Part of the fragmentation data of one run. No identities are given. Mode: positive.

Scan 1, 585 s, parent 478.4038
231.1228|13 232.1396|3 249.1754|6 321.2005|3 337.2794|100 338.2978|25 376.2051|6 417.1426|5 418.2647|4 425.2260|9
426.2086|4 435.0317|3 441.1969|5 443.2662|3 459.2732|20 460.2753|20 461.1892|53 462.1856|11

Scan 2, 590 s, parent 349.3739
163.0984|21 189.0875|11 191.0903|23 203.1796|12 209.0428|17 227.1330|26 283.2607|13 285.1139|11 295.1360|22 301.1992|15
302.2616|15 303.1673|27 305.2819|14 311.1296|14 312.1888|13 313.1697|83 317.1855|39 321.2181|19 329.2568|71 330.1801|56
331.2119|100 332.1912|19

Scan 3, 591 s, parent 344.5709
240.0531|3 282.2712|41 283.2883|9 289.0368|3 300.2577|100 301.2065|22 301.3195|6 308.2713|15 309.2278|5 325.1899|5
326.2791|58 327.2752|10

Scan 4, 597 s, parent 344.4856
193.1969|7 194.9904|7 238.8968|9 240.1349|17 244.8659|7 259.1782|6 282.1498|19 282.3246|12 286.1476|7 287.1531|9
295.9597|6 297.1967|8 298.2639|6 299.1923|13 300.2977|100 301.1707|18 308.3129|10 309.3665|9 320.2404|8 325.1418|26
326.2712|87 327.2959|8

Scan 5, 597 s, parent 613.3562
195.1371|25 219.0739|12 237.1121|15 317.0881|25 353.1073|10 363.0851|12 379.0351|14 389.0795|15 397.0509|20 407.0404|33
425.0792|74 426.1594|12 443.1039|65 444.1388|11 541.1835|12 577.2670|10 585.1335|100 586.1208|22 593.1932|21 594.1086|15
595.1805|67 596.2008|21

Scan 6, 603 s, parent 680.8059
662.4929|100 663.4487|42 664.4847|14

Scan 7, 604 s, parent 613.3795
195.0699|28 219.0924|22 332.0948|14 335.0036|13 345.0523|17 363.0361|13 369.0771|13 379.1515|17 397.1088|26 407.1123|18
425.0478|86 426.0749|21 443.0475|62 444.0037|15 571.2421|19 577.2049|22 578.1827|13 585.1367|100 586.1443|17 594.3082|43
595.2354|60 597.1824|14

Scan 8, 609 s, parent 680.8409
662.4772|100 663.4446|42 664.4721|14 665.2754|4

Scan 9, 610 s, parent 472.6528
198.1064|24 216.1200|100 217.1322|12 282.2281|4 300.3199|7 301.1465|4 436.3869|7 437.2868|5 454.3933|49 455.3719|15

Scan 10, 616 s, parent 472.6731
198.1690|16 216.1100|98 217.0861|21 283.0879|11 347.1472|10 359.1800|11 407.2186|12 415.2437|12 425.2049|13 427.3371|21
429.2456|27 435.2180|19 436.3797|12 437.1387|10 437.3098|10 439.2715|10 440.3019|14 441.2477|11 453.2287|52 454.3223|69
455.2965|100 456.3222|32

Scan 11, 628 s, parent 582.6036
247.2511|4 282.2579|7 300.2980|7 301.2277|3 303.1076|5 318.2809|100 319.3130|21 397.2774|4 519.1548|3 522.3232|4
537.2991|3 547.2319|5 563.2441|16 563.4176|3 564.3137|11 565.2424|6 566.4055|4

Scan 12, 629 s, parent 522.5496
184.1081|45 185.0521|6 249.0957|5 271.1603|5 318.2695|4 383.2076|6 408.2256|4 423.1963|4 459.2701|9 460.1788|4
461.2951|21 462.2410|8 476.3037|4 477.2405|6 479.2696|62 480.2200|19 487.2016|4 488.2888|6 503.2570|26 504.3009|100
505.2530|93 506.2251|8

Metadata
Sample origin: Fungi
Mass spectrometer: amaZon X
Preparation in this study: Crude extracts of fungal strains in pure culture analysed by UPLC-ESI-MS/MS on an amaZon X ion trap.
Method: UPLC-ESI-MS/MS, amaZon X
Material: crude extract of pure fungal culture
Setting: root endosphere isolate
Title: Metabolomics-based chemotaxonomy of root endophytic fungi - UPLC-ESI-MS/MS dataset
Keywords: Endophytes, Fungi
MassIVE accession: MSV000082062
